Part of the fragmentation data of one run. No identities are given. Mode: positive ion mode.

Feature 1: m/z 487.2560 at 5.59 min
big peaks (above 20% of base peak): 108.084,150.059,153.058,168.106,180.104,195.066,293.194
mid-size peaks (5-20%): 110.072,126.097,138.093,150.094,151.038,154.061,165.059,173.142,176.075,178.055,191.149,196.072,233.170,264.161,275.154,275.179,301.167,330.107,360.155,361.181,472.364

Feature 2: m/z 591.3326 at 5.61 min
big peaks (above 20% of base peak): 299.183,300.187,345.189,470.276
mid-size peaks (5-20%): 344.181,423.261,591.331
small peaks (below 5%): 166.090,180.106,255.190,301.189,422.255,466.244,467.250,468.258

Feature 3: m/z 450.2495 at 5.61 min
big peaks (above 20% of base peak): 325.162,326.165,430.341
mid-size peaks (5-20%): 110.074,128.074,156.080,310.137,406.317,431.346,450.254
small peaks (below 5%): 112.089,126.094,161.137,250.117,251.122,265.139,273.226,311.144,327.166,407.311,408.337

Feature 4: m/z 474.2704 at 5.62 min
big peaks (above 20% of base peak): 180.105,260.134,346.153
mid-size peaks (5-20%): 108.086,126.094,168.104,181.107,305.195,345.151,347.158,385.224
small peaks (below 5%): 116.072,120.085,138.098,151.092,151.109,153.059,181.145,225.123,249.125,309.142,314.200,317.158,318.153,319.178,344.184,348.163,474.277

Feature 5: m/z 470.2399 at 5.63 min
big peaks (above 20% of base peak): 345.151,346.154
mid-size peaks (5-20%): 180.105,347.156
small peaks (below 5%): 126.095,151.041,166.053,168.105,271.102,284.136,317.155,327.141

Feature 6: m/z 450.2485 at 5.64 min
big peaks (above 20% of base peak): 110.075,325.162,429.331,430.341
mid-size peaks (5-20%): 128.075,156.079,161.135,168.103,180.104,250.114,251.122,255.213,273.229,326.167,327.139,406.312,431.340,448.286,450.245
small peaks (below 5%): 126.095,129.077,210.106,254.204,265.138,274.077,293.134,310.134,407.295

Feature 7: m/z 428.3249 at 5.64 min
big peaks (above 20% of base peak): 123.050,134.109,136.074,138.059,145.104,156.108,158.096,161.135,163.079,163.118,174.143,180.103,194.127,229.164,232.098,262.108,266.094,271.204,272.155,273.227,300.124,303.163,310.119,353.116,409.189,412.348,426.348,428.325

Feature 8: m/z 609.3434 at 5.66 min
big peaks (above 20% of base peak): 180.106,303.177,317.157
mid-size peaks (5-20%): 181.110,304.181,315.140,318.161,484.259
small peaks (below 5%): 124.079,182.112,301.161,302.164,305.182,316.144,482.241

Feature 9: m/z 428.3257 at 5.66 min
big peaks (above 20% of base peak): 107.087,123.046,124.076,131.089,134.098,135.118,136.079,141.093,146.030,149.099,157.067,159.119,161.135,166.114,168.106,168.143,175.042,175.151,180.108,228.107,241.192,257.169,258.176,273.229,274.111,291.171,310.081,412.237

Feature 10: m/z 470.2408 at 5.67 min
big peaks (above 20% of base peak): 180.106,181.053,345.153,346.155
mid-size peaks (5-20%): 133.033,137.058,138.097,159.098,163.077,163.145,166.088,178.090,179.148,181.109,189.169,197.140,203.074,205.163,237.110,253.198,255.101,259.062,306.103,317.125,347.168,367.171,467.274,468.206

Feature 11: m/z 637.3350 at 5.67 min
big peaks (above 20% of base peak): 108.083,166.090,168.105,180.105,210.120,275.187,293.192,294.193,301.159,303.177,337.129,343.171,344.182,345.187,347.171,637.335
mid-size peaks (5-20%): 123.051,153.059,159.093,305.188,317.157,331.162,348.166,462.212,465.230,468.266,469.262,470.268

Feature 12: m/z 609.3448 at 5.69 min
big peaks (above 20% of base peak): 180.106,301.164,303.179,317.157
mid-size peaks (5-20%): 168.105,181.110,182.122,299.183,304.183,307.209,315.142,318.161,482.240,484.261
small peaks (below 5%): 124.077,138.095,164.077,257.175,287.145,300.188,302.165,305.190,316.141,345.150,483.249,593.339

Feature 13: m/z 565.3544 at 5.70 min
big peaks (above 20% of base peak): 180.106,287.182,315.179,316.182,412.273,422.254,423.258,440.265,441.273
mid-size peaks (5-20%): 108.082,130.067,166.088,168.102,182.118,206.127,255.156,288.184,315.138,315.234,345.186,413.269,423.330,424.266,442.281,547.346,548.340,563.312,563.365

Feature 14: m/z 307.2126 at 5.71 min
big peaks (above 20% of base peak): 122.101,182.123
mid-size peaks (5-20%): 123.104,126.095,164.112,183.126,247.188
small peaks (below 5%): 108.084,136.116

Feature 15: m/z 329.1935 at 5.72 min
big peaks (above 20% of base peak): 329.193
mid-size peaks (5-20%): 105.073,122.101,123.103,148.076,164.106,182.120,183.123,204.103,220.069,238.084,239.089,247.184
small peaks (below 5%): 124.084,131.087,146.096,148.046,149.079,163.113,165.102,174.060,180.102,192.079,218.057,221.073,236.098,256.092,257.173

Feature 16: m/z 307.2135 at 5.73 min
big peaks (above 20% of base peak): 122.101,182.123
mid-size peaks (5-20%): 123.104,126.095,164.112,183.126,247.187
small peaks (below 5%): 108.084,109.092,136.116

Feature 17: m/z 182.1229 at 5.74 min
big peaks (above 20% of base peak): 108.084,122.100
mid-size peaks (5-20%): 92.065,93.056,94.061,94.968,95.081,97.970,105.071,106.068,107.077,109.088,110.079,119.083,120.087,121.095,123.105,124.043,129.069,136.115,148.087,159.107,162.099,167.098,169.072,170.092,179.089,180.112

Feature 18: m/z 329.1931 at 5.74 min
big peaks (above 20% of base peak): 329.191
mid-size peaks (5-20%): 122.100,129.082,135.124,143.058,148.077,168.083,182.122,183.126,186.049,189.105,204.112,211.127,214.088,219.122,220.069,238.083,239.061,256.081
small peaks (below 5%): 93.071,144.084,151.119,155.086,159.099,167.118,191.098,193.128,205.996

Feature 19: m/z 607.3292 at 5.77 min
big peaks (above 20% of base peak): 180.106,303.179
mid-size peaks (5-20%): 181.109,304.183,317.159,347.171
small peaks (below 5%): 124.079,136.079,301.163,315.139,482.243,484.261

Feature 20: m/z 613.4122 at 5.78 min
big peaks (above 20% of base peak): 180.106,182.122,247.187,307.210
mid-size peaks (5-20%): 122.100,164.110,181.110,183.126,289.197,303.176,304.183,305.192,308.212,329.195
small peaks (below 5%): 126.095,248.190,290.202,319.170,468.264,469.268,611.371

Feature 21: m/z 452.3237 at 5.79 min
big peaks (above 20% of base peak): 110.074,156.080,406.317,452.324
mid-size peaks (5-20%): 325.164,326.162,407.316,408.326
small peaks (below 5%): 93.050,95.062,111.060,111.078,112.089,119.088,157.082,161.063,179.161,180.105,213.166,235.146,250.116,265.139,276.207,280.129,310.141,311.142,431.346,450.249

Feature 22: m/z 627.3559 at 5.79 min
big peaks (above 20% of base peak): 180.106,303.176,377.180,468.260,502.269
mid-size peaks (5-20%): 166.091,168.102,194.123,202.091,287.149,301.160,327.142,329.157,329.196,335.171,343.175,344.185,359.171,363.169,378.184,466.241,467.252,469.264,470.271,484.261,503.270,591.329,593.347

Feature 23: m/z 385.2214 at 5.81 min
big peaks (above 20% of base peak): 260.134
mid-size peaks (5-20%): 158.099,200.110,201.120,261.136
small peaks (below 5%): 126.095,129.105,169.106,172.138,173.098,173.136,180.105,185.135,186.092,187.105,199.105,217.115,232.141,239.117,259.152,265.142,291.170,295.152,348.275

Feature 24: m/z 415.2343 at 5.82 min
big peaks (above 20% of base peak): 108.084,123.048,168.106
mid-size peaks (5-20%): 150.096,166.091,169.109,180.105,275.183,290.145,293.194
small peaks (below 5%): 126.094,230.123,233.168,294.192

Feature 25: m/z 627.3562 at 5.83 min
big peaks (above 20% of base peak): 126.094,168.103,180.106,181.111,301.160,303.175,329.157,377.177,466.245,468.260,502.265
mid-size peaks (5-20%): 166.089,182.118,184.099,275.179,304.185,305.194,317.159,321.184,327.142,335.170,343.172,378.187,467.247,484.259,485.229,503.267,591.339

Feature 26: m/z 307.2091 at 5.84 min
big peaks (above 20% of base peak): 122.099,182.122
mid-size peaks (5-20%): 123.102,126.094,136.115,164.111,180.106,183.125,247.185
small peaks (below 5%): 107.077,108.083,110.098,119.087,121.092,136.081,138.093,164.075,248.192

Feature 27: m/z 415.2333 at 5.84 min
big peaks (above 20% of base peak): 123.048,150.094,168.105
mid-size peaks (5-20%): 108.083,120.082,159.121,166.091,169.107,180.106,290.146,292.127,293.194,294.196
small peaks (below 5%): 109.086,124.049,151.102,221.138,228.109,230.123,231.130,233.170,274.117,275.181,288.131,292.162,294.145,335.234,345.192

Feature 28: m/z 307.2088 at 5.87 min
big peaks (above 20% of base peak): 122.099,182.122
mid-size peaks (5-20%): 120.083,123.103,126.095,136.115,164.110,180.106,183.124,247.184
small peaks (below 5%): 108.083,119.090,121.093,138.093,164.072,248.189

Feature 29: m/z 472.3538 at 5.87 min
big peaks (above 20% of base peak): 121.104,126.094,130.091,133.070,145.106,150.094,161.136,163.150,168.107,169.107,180.106,185.140,199.157,203.146,250.127,255.221,273.223,280.114,287.146,311.149,345.192,347.166,348.171,470.288
mid-size peaks (5-20%): 119.086,193.123,212.075,281.150

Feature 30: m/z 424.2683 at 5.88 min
big peaks (above 20% of base peak): 300.190,301.194
mid-size peaks (5-20%): 105.069,134.098,163.080,165.087,166.086,166.103,168.109,180.104,212.130,214.052,225.062,225.143,227.160,232.142,236.129,239.077,241.173,253.055,285.165,286.169,299.183,313.078,313.192,327.201,406.221,424.265

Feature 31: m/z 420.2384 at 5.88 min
big peaks (above 20% of base peak): 295.149,296.157
mid-size peaks (5-20%): 130.063,145.101,148.118,156.079,161.105,168.108,180.106,188.068,197.140,198.098,203.108,209.144,219.166,232.097,236.134,253.057,275.193,285.170,294.122,300.137,300.186,316.147,317.074,392.166,418.225,418.304

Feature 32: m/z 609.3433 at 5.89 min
big peaks (above 20% of base peak): 180.106,303.177
mid-size peaks (5-20%): 124.079,181.109,304.180,484.256
small peaks (below 5%): 182.085,317.156

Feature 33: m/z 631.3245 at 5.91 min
big peaks (above 20% of base peak): 180.106,202.087,329.154,329.191,330.162
mid-size peaks (5-20%): 120.083,132.045,133.066,147.070,150.096,166.087,168.105,178.087,204.065,205.076,289.163,291.176,303.178,305.192,325.160,327.138,343.177,420.242,485.257,491.192,503.262,628.370,631.324

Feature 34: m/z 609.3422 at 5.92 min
big peaks (above 20% of base peak): 180.106,303.178
mid-size peaks (5-20%): 124.079,181.109,304.179
small peaks (below 5%): 182.086,317.157,484.255

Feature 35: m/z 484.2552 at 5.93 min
big peaks (above 20% of base peak): 180.105,331.173,359.169,360.170
mid-size peaks (5-20%): 131.087,146.091,148.076,149.096,152.076,166.091,168.104,171.118,177.131,178.086,181.108,183.116,209.136,210.115,271.153,299.142,300.148,303.177,315.170,332.174,361.183
small peaks (below 5%): 150.096,201.167,464.268

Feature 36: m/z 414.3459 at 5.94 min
big peaks (above 20% of base peak): 114.070,123.047,126.093,133.066,135.121,136.077,137.068,145.104,150.094,152.078,158.100,166.090,168.105,180.104,195.120,207.083,207.117,230.122,232.097,239.091,258.121,299.185,345.183,412.232,414.346
mid-size peaks (5-20%): 108.085,139.041,277.141

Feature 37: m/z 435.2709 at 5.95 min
big peaks (above 20% of base peak): 151.126,207.118
mid-size peaks (5-20%): 116.073,179.121,180.106,208.121,229.159,292.211,414.352,415.350
small peaks (below 5%): 107.052,112.080,152.130,161.136,166.087,243.141,295.155,320.204

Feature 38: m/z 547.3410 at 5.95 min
big peaks (above 20% of base peak): 299.182,300.187
mid-size peaks (5-20%): 180.107,422.253,423.260,545.357,547.343
small peaks (below 5%): 168.104,181.110,298.171,301.191,303.176,424.264

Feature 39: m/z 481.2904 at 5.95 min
big peaks (above 20% of base peak): 99.050,130.069,152.072,158.112,159.120,165.098,166.090,168.108,180.110,184.076,194.088,233.157,245.132,269.194,307.186,315.171,329.185,331.172,340.144,345.226,347.224,355.177,359.169,385.246,391.234,409.246,463.283,478.329

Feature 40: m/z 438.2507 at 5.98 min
big peaks (above 20% of base peak): 130.069,291.177
mid-size peaks (5-20%): 126.096,131.072,166.090,292.180
small peaks (below 5%): 138.094,151.129,180.108,207.119,208.118,309.190

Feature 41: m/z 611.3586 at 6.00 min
big peaks (above 20% of base peak): 180.106
mid-size peaks (5-20%): 181.109,303.177
small peaks (below 5%): 182.119,304.182,305.192

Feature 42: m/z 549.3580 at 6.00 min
big peaks (above 20% of base peak): 299.183,300.190,301.194,425.277,549.358
mid-size peaks (5-20%): 424.271,426.282
small peaks (below 5%): 302.199

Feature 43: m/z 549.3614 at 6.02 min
big peaks (above 20% of base peak): 299.184,300.193,301.195,425.278,549.360
mid-size peaks (5-20%): 424.271,426.282
small peaks (below 5%): 302.197

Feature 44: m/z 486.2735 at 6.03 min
big peaks (above 20% of base peak): 152.074,168.106,180.106,181.109,194.084
mid-size peaks (5-20%): 124.081,137.029,138.095,145.100,148.074,150.093,153.077,161.136,166.090,169.105,194.115,195.093,201.166,250.019,258.158,259.142,275.182,285.111,293.195,294.198,359.189,360.158,428.331

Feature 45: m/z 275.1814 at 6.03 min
big peaks (above 20% of base peak): 110.064,125.085,132.083,136.078,136.114,164.075,197.114,198.119,200.132,210.124,211.127,212.133,225.144,226.151,227.159,239.160,240.168,241.174
mid-size peaks (5-20%): 120.087,126.095,183.100,199.123,209.115,213.137,238.166,242.180,269.138,272.160

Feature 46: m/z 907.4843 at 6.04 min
big peaks (above 20% of base peak): 155.073,159.066,168.103,173.079,180.105,293.201,300.141,303.181,305.190,311.148,313.163,315.177,316.170,428.264,440.259,441.262,448.238,449.228,547.307,549.361,573.325,574.314,589.319,591.324,738.421,863.496,864.500,865.493

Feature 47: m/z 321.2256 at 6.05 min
big peaks (above 20% of base peak): 136.115,196.138
mid-size peaks (5-20%): 119.089,137.118,178.127,197.141,261.202
small peaks (below 5%): 121.091,122.099,126.095,133.105,150.132,262.207

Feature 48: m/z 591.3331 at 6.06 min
big peaks (above 20% of base peak): 299.147,464.231,466.247,467.249,591.334
mid-size peaks (5-20%): 297.130,300.150,465.234,468.257,470.279
small peaks (below 5%): 298.133,345.190,589.317

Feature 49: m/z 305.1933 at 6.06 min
big peaks (above 20% of base peak): 120.084,122.099,136.080,164.073,180.106,181.110,182.121,247.186
mid-size peaks (5-20%): 105.072,107.092,110.097,124.078,126.096,133.107,134.100,136.117,138.095,139.097,145.104,147.115,162.091,164.112,166.092,179.099,183.126,197.132,244.099,288.155

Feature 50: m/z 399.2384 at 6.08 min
big peaks (above 20% of base peak): 107.053,168.107
mid-size peaks (5-20%): 108.084,150.095,169.109,274.151,275.182,293.193
small peaks (below 5%): 166.090,233.170

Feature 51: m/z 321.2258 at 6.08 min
big peaks (above 20% of base peak): 136.115,196.138
mid-size peaks (5-20%): 108.084,122.099,126.094,137.119,150.129,178.126,197.141,261.202
small peaks (below 5%): 119.089,121.092,134.100,167.098,194.124,262.207

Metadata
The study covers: Homo sapiens, Rattus norvegicus
Acquired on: maXis
Preparation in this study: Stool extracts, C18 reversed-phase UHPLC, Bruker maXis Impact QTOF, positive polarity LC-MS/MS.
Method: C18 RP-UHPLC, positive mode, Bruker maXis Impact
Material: stool
Title: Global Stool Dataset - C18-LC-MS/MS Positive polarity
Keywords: Stool
